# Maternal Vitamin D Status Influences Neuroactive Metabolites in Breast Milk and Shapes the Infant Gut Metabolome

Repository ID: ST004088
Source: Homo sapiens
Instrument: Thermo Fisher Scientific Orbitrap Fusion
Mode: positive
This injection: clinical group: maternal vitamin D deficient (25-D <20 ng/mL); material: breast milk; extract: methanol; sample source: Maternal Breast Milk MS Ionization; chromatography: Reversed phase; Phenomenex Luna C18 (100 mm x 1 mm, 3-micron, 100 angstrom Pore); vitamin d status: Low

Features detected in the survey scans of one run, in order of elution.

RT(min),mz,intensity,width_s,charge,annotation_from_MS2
34.00,457.389,1.6e5,7,-,
34.11,601.486,5.8e5,4,1,
34.11,475.400,5.7e5,4,-,
34.11,498.416,1.2e5,3,-,
34.11,139.988,1.1e5,7,-,
34.11,457.389,1.0e5,4,1,
34.12,426.358,2.0e5,4,1,
34.12,111.020,1.3e5,3,-,
34.29,393.298,5.3e5,13,-,
34.30,136.022,1.1e5,2,-,C7H6NS+
34.43,426.358,2.0e5,2,1,
34.43,394.301,1.3e5,5,-,
34.45,136.022,1.2e5,3,-,C7H6NS+
34.51,124.087,1.0e5,7,-,
34.55,136.022,1.2e5,4,-,C7H6NS+
34.61,111.020,3.6e5,3,-,
34.62,144.982,1.0e5,2,-,
34.64,601.485,6.7e5,10,-,
34.64,475.399,5.9e5,13,1,
34.65,139.988,5.7e5,4,-,
34.66,602.488,2.9e5,8,-,
34.67,112.018,2.4e5,5,-,
34.70,141.983,2.7e5,4,-,
34.70,100.510,1.4e5,5,-,
34.70,498.415,1.2e5,8,1,
34.71,144.982,1.2e5,7,-,
34.72,139.018,1.1e5,3,-,
34.73,426.358,2.8e5,44,1,
34.73,338.342,1.9e5,26,1,
34.73,457.389,1.2e5,8,-,
34.74,111.020,1.2e6,3,-,
34.74,141.983,4.1e5,3,-,
34.74,153.993,1.3e5,3,-,
34.74,115.964,1.8e5,5,-,
34.76,139.018,1.6e5,11,1,
34.77,102.034,3.0e5,10,-,
34.77,298.203,2.0e5,11,2,
34.77,167.013,1.8e5,10,1,
34.78,111.020,1.6e6,6,-,
34.78,184.985,4.3e5,14,1,
34.78,277.690,2.7e5,11,2,
34.78,112.967,2.4e5,5,1,
34.78,246.161,2.1e5,11,-,
34.78,153.993,1.8e5,10,1,
34.78,125.986,1.7e5,11,-,
34.78,111.522,1.3e5,22,-,
34.79,165.991,2.8e5,20,1,
34.80,207.017,3.4e5,20,-,
34.80,209.013,1.4e5,19,1,
34.80,184.002,1.2e5,21,-,
34.81,139.988,1.4e6,22,1,
34.81,307.190,5.1e5,18,2,
34.81,156.991,3.3e5,27,-,
34.81,305.691,1.4e5,11,2,
34.81,158.986,1.3e5,57,1,
34.82,111.020,1.5e6,5,-,
34.82,112.018,5.8e5,15,-,
34.82,186.981,1.8e5,14,1,
34.82,255.148,1.4e5,21,2,
34.82,327.703,1.3e5,16,2,
34.83,100.510,2.6e5,25,-,
34.84,308.188,2.3e5,16,-,
34.87,115.964,2.8e5,18,-,
34.89,543.983,1.3e5,33,1,
34.90,223.988,1.9e5,30,-,
34.90,102.034,1.4e5,8,-,
34.90,129.055,1.4e5,8,-,
34.90,124.087,1.0e5,35,-,
34.91,144.982,3.4e5,23,-,
34.94,195.993,1.1e5,24,1,
34.95,112.018,3.5e5,5,-,
34.97,165.983,1.2e5,37,-,
34.99,129.055,1.7e5,3,-,
34.99,146.980,1.5e5,23,-,
35.08,111.020,9.7e5,11,-,
35.13,129.055,1.8e5,5,-,
35.14,113.964,7.6e5,6,-,
35.15,115.964,1.8e5,3,-,
35.16,306.190,1.2e5,23,-,
35.17,156.991,2.4e5,10,-,
35.19,129.055,1.9e5,4,-,
35.19,113.964,1.1e6,5,-,
35.29,129.055,2.0e5,3,-,
35.29,115.964,1.7e5,4,-,
35.33,111.020,5.1e5,13,-,
35.37,113.964,1.5e6,2,-,
35.38,129.055,2.1e5,8,-,
35.43,115.964,1.8e5,8,-,
35.47,371.328,1.3e5,4,-,
35.48,110.020,3.1e5,58,-,
35.49,149.956,1.2e5,56,-,
35.50,128.951,6.5e5,23,-,
35.50,115.964,1.6e5,4,-,
35.52,129.055,2.1e5,9,-,
35.53,147.065,1.5e5,46,-,
35.54,113.964,1.7e6,3,-,
35.54,111.020,3.8e5,3,-,
35.54,115.964,1.5e5,3,-,
35.54,184.986,1.1e5,57,-,
35.56,500.956,1.3e5,42,1,
35.57,371.329,1.3e5,7,-,
35.60,115.964,1.5e5,3,-,
35.62,113.964,1.8e6,8,-,
35.62,141.959,3.1e5,28,-,
35.63,111.020,3.7e5,29,-,
35.63,199.988,2.5e5,85,-,
35.64,147.065,1.5e5,4,-,
35.67,186.956,3.0e6,95,-,
35.67,182.985,5.0e5,37,-,
35.67,137.987,4.1e5,76,1,
35.68,158.961,2.7e6,91,1,
35.68,154.990,1.5e6,73,1,
35.69,141.983,1.1e5,9,-,
35.70,113.964,1.8e6,5,1,
35.74,113.964,1.7e6,3,-,
35.74,129.055,2.1e5,4,-,
35.78,182.985,4.5e5,5,-,
35.79,128.951,7.6e5,9,1,
35.79,147.065,1.3e5,9,-,
35.79,371.332,1.2e5,3,-,
35.80,227.983,1.4e5,84,-,
35.81,129.055,1.8e5,2,-,
35.81,115.964,1.4e5,2,-,
35.83,184.961,1.8e5,40,-,
35.84,129.055,2.1e5,7,-,
35.84,156.966,1.5e5,82,-,
35.84,147.065,1.5e5,6,-,
35.84,187.960,1.3e5,85,-,
35.85,128.951,7.8e5,3,-,
35.87,169.977,9.6e5,82,-,
35.87,111.985,1.6e5,78,-,
35.88,184.961,1.8e5,26,-,
35.88,115.964,1.4e5,8,-,
35.89,113.964,1.6e6,3,-,
35.89,176.972,2.8e5,42,-,
35.90,516.237,1.1e5,84,-,
35.91,204.967,1.3e5,98,-,
35.93,371.329,1.3e5,49,-,
35.94,113.964,1.6e6,4,-,
35.95,128.951,7.0e5,3,-,
35.97,130.966,1.0e5,106,-,
35.98,146.961,1.8e5,100,-,
36.03,128.951,7.6e5,7,-,
36.05,111.020,2.2e5,31,-,
36.06,113.964,1.5e6,2,-,
36.06,115.964,1.4e5,9,-,
36.08,128.951,7.0e5,5,-,
36.08,176.972,2.9e5,54,-,
36.08,156.991,1.3e5,2,-,
36.10,156.991,1.2e5,32,-,
36.14,113.964,1.4e6,4,-,
36.23,113.964,1.4e6,9,-,
36.23,128.951,7.1e5,8,-,
36.23,115.964,1.2e5,3,-,
36.23,129.055,1.9e5,2,-,
36.24,113.964,1.3e6,1,-,
36.25,115.964,1.2e5,3,-,
36.29,128.951,6.7e5,11,-,
36.29,184.961,1.6e5,34,-,
36.33,114.972,1.5e5,141,-,
36.34,115.964,1.2e5,9,-,
36.40,113.964,1.3e6,4,-,
36.40,195.088,1.3e5,78,-,
36.46,113.964,1.2e6,4,-,
36.48,115.964,1.1e5,5,-,
36.54,113.964,1.0e6,4,-,
36.55,371.301,1.2e5,3,1,
36.56,129.055,2.0e5,20,-,
36.58,172.956,2.7e5,77,-,
36.59,129.055,1.9e5,6,-,
36.67,113.964,9.6e5,7,-,
36.73,113.964,1.1e6,4,-,
36.76,113.964,1.0e6,5,-,
36.79,201.976,1.9e5,7,1,
36.80,129.055,2.0e5,12,-,
36.82,371.301,1.1e5,4,-,
36.85,113.964,9.2e5,3,-,
36.85,201.976,2.1e5,9,-,
36.85,199.975,1.6e5,13,-,
36.94,129.055,1.9e5,5,-,
36.95,113.964,1.0e6,4,-,
36.98,129.055,1.9e5,5,-,
37.03,113.964,1.0e6,6,-,
37.10,129.055,1.9e5,8,-,
37.13,113.964,9.9e5,4,-,
37.19,371.301,1.1e5,9,1,
37.36,113.964,9.4e5,10,-,
37.36,129.055,1.9e5,4,-,
37.40,129.055,1.9e5,4,-,
37.52,129.055,1.8e5,5,-,
37.59,129.055,1.8e5,5,-,
37.62,113.964,8.8e5,7,-,
37.62,129.055,1.7e5,4,-,
37.63,113.964,8.3e5,2,-,
37.67,113.964,8.5e5,4,-,
37.67,371.301,1.0e5,2,-,
37.70,129.055,1.7e5,4,-,
37.80,129.055,1.8e5,4,-,
37.84,113.964,8.5e5,5,-,
37.92,129.055,1.8e5,4,-,
